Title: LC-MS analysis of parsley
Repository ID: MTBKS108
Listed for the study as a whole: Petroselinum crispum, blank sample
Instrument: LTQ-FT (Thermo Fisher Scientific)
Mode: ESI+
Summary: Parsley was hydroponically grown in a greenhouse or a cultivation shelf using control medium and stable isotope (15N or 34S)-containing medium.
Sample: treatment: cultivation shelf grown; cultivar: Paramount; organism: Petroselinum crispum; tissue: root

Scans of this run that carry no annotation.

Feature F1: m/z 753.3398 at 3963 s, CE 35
strong (>30%): 605.429 606.417
medium (5-30%): 477.420 603.425 604.385 623.386 624.352
weak (<5%): 276.053 476.445 478.398 510.296 622.568 734.552 735.525

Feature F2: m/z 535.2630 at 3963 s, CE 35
strong (>30%): 434.247 452.223 517.239
medium (5-30%): 184.023 310.275 347.342 359.206 365.213 416.352 417.361 475.373 499.379 500.389 518.407 526.072
weak (<5%): 167.134 219.151 259.261 337.065 349.158 354.305 361.399 382.415 389.324 435.177 461.516 464.407 490.439

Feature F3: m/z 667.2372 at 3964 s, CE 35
strong (>30%): 308.297 424.386 505.163 591.364 634.461 644.926 648.407 649.221 650.013
medium (5-30%): 348.221 373.215 389.180 435.971 444.913 472.516 479.368 487.377 489.345 525.469 537.313 538.536 560.025 567.173 573.433 585.712 592.281 605.611 607.645

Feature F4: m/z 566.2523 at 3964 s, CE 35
strong (>30%): 548.273
medium (5-30%): 271.144 272.163 274.174 275.281 316.232 401.321 404.303 419.273 437.214 473.401 492.215 556.584
weak (<5%): 179.096 215.147 233.158 259.168 273.239 306.168 388.393 433.096 434.220 490.306 491.292 504.473 521.471 522.495 530.354

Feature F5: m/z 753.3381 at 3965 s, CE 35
strong (>30%): 604.636 605.406 606.379
medium (5-30%): 477.414 603.437 622.542 623.347 624.350
weak (<5%): 276.182 380.277 381.215 476.346 478.362 510.282 588.371 734.462 735.475

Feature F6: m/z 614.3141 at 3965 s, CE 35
strong (>30%): 467.178 549.692 564.379 568.457 581.351 582.423 595.667 596.525
medium (5-30%): 207.068 395.696 410.248 454.033 462.347 471.550 481.159 484.576 485.437 525.581 538.429 539.697 553.608 555.418 565.463 567.475 577.679 592.407 598.392 605.140

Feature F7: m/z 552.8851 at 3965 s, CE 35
strong (>30%): 405.315 534.452
medium (5-30%): 308.170 404.307 406.267 423.212 477.441 478.780 479.979 487.677 508.613 520.343 535.454 543.113 544.179
weak (<5%): 178.924 190.205 245.226 289.965 304.325 314.152 398.902 403.029 424.430 469.788 488.551 492.353 533.568

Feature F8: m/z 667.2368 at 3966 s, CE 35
strong (>30%): 233.253 308.092 360.381 480.712 505.071 508.448 557.807 591.349 593.720 605.422 621.227 648.231 648.986 649.610 650.745 658.286
medium (5-30%): 375.933 403.862 408.451 423.182 520.578 534.387 538.474 573.458 576.982 595.842 617.393 639.314

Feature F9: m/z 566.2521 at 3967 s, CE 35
strong (>30%): 548.218
medium (5-30%): 179.098 271.083 272.087 273.124 274.125 275.121 306.094 316.291 324.111 401.311 404.193 419.247 437.286 473.303 491.398 556.686
weak (<5%): 215.082 233.172 291.220 386.267 433.110 434.196 436.374 490.382 492.805 504.334 520.264

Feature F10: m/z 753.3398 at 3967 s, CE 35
strong (>30%): 604.647 605.459 606.420
medium (5-30%): 603.467 623.354 624.388
weak (<5%): 276.233 381.217 476.362 477.374 510.427 588.497 622.413 734.372 735.433

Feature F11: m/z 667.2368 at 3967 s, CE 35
strong (>30%): 234.120 308.021 314.857 419.292 481.294 504.992 506.085 582.980 622.531 624.575 631.783 636.503 641.223 648.280 649.492 650.596 651.538 659.003
medium (5-30%): 280.790 305.193 361.425 428.418 507.196 521.315 539.511 606.852 608.184 639.477

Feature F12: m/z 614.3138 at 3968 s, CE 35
strong (>30%): 454.201 467.370 485.458 549.708 564.475 581.511 595.459 596.345
medium (5-30%): 340.388 341.313 401.868 435.237 447.027 449.447 452.145 470.246 505.147 528.110 538.538 539.467 540.109 540.806 542.535 568.466 578.249 579.463 582.290 604.606

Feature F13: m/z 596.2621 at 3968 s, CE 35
strong (>30%): 435.364 564.315
medium (5-30%): 229.148 467.208 489.343 521.287 563.590 578.395
weak (<5%): 313.197 357.121 417.382 449.273 454.151 520.434 577.116

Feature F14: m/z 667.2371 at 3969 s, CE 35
strong (>30%): 308.094 361.364 521.214 538.199 539.272 594.655 621.772 636.490 649.484 650.449
medium (5-30%): 249.874 303.337 413.813 459.822 466.121 479.154 502.287 507.276 521.937 531.651 544.341 585.244 588.438 606.310 610.432 658.368 659.451 660.088

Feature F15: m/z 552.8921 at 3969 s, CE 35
strong (>30%): 405.345 423.234 534.438
medium (5-30%): 245.092 308.142 406.344 459.238 477.344 479.456 535.260
weak (<5%): 179.157 189.025 190.140 195.185 415.932 435.074 452.554 472.499 487.987 493.080 495.442 508.836 509.621 515.033 515.965 520.810 531.151 543.320

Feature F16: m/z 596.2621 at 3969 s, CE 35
strong (>30%): 435.248 564.307 565.239
medium (5-30%): 229.109 313.129 436.314 467.208 489.254 521.148 578.344 579.329
weak (<5%): 241.125 257.293 318.284 357.154 449.446 454.252 468.265 490.242 522.330 546.173 552.325

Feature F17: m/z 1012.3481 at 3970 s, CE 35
strong (>30%): 865.378 883.426
medium (5-30%): 538.279 641.309
weak (<5%): 409.078 475.352 770.436 790.402 994.365

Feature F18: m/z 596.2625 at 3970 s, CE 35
strong (>30%): 435.297 564.246
medium (5-30%): 229.137 467.158 489.299 521.327 578.391
weak (<5%): 267.195 313.074 379.090 449.295 454.261 520.457 552.232 577.454

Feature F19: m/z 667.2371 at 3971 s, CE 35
strong (>30%): 504.969 506.329 521.487 593.256 594.646 616.858 625.225 636.296 649.312 650.249
medium (5-30%): 194.208 307.977 338.827 360.429 361.434 387.002 405.265 424.067 435.329 446.324 467.465 520.549 544.345 561.716 590.877 592.131 606.567 621.262

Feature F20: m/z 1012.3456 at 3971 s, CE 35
strong (>30%): 865.413 883.447
medium (5-30%): 641.341 994.193
weak (<5%): 334.123 409.203 475.475 538.243 770.352 790.467

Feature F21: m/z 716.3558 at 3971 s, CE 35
strong (>30%): 569.524
medium (5-30%): 587.321 641.496 698.410
weak (<5%): 466.342 551.553

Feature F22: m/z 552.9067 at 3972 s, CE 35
strong (>30%): 405.181
medium (5-30%): 308.089 403.317 406.225 407.990 422.084 423.164 431.271 459.035 477.239 478.999 487.774 534.237 535.260 536.278 543.296
weak (<5%): 178.970 190.978 225.110 373.406 409.318 414.685 441.420 450.372 469.514 491.727 515.090 544.033

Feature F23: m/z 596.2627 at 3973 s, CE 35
strong (>30%): 435.266 564.253
medium (5-30%): 467.291 489.302 578.323
weak (<5%): 229.142 313.163 357.186 454.245 520.717 521.423 552.441

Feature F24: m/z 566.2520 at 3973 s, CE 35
strong (>30%): 306.014 324.029 419.212 548.344 549.312
medium (5-30%): 176.942 178.990 273.111 274.153 275.235 288.107 307.201 316.218 401.279 402.318 404.223 405.344 420.190 437.181 473.393 491.354 493.505 520.304 522.538 557.928
weak (<5%): 241.049 325.145 557.252

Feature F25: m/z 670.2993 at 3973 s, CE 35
strong (>30%): 491.284 509.159 523.370 541.368 595.364 638.332
medium (5-30%): 205.229 295.143 308.066 331.142 363.725 420.364 431.298 473.307 492.197 505.406 522.746 540.709 563.267 620.453 651.525 652.325 653.521
weak (<5%): 266.991 582.361 594.088 596.384 606.825

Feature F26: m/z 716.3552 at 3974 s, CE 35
strong (>30%): 569.403
medium (5-30%): 587.357
weak (<5%): 409.309 484.420 641.421 698.373

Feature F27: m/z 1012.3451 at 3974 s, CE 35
strong (>30%): 865.437 883.416
medium (5-30%): 538.213 641.235 770.413
weak (<5%): 333.997 409.219 475.358 520.187 937.465 994.624

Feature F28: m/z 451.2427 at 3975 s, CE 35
strong (>30%): 273.146 291.268 305.191 401.299 417.233 419.230 433.304
medium (5-30%): 162.120 176.062 194.113 245.141 261.237 274.105 275.302 287.285 288.226 323.241 373.313 402.361 405.247 415.383 423.367 432.373 434.192
weak (<5%): 177.135 356.428 383.382 384.380

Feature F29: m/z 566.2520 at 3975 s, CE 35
strong (>30%): 306.064 324.029 548.340 549.291
medium (5-30%): 177.051 179.073 273.201 274.190 275.142 288.120 307.057 316.255 325.163 401.373 404.285 419.277 420.292 437.216 473.330 474.342 491.352 502.015 522.441
weak (<5%): 370.347 402.397 520.334 523.480 557.409

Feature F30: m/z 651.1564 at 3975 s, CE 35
strong (>30%): 271.158 519.156
medium (5-30%): 433.212 565.132
weak (<5%): 184.120 475.236 580.711 620.356 632.981 633.639
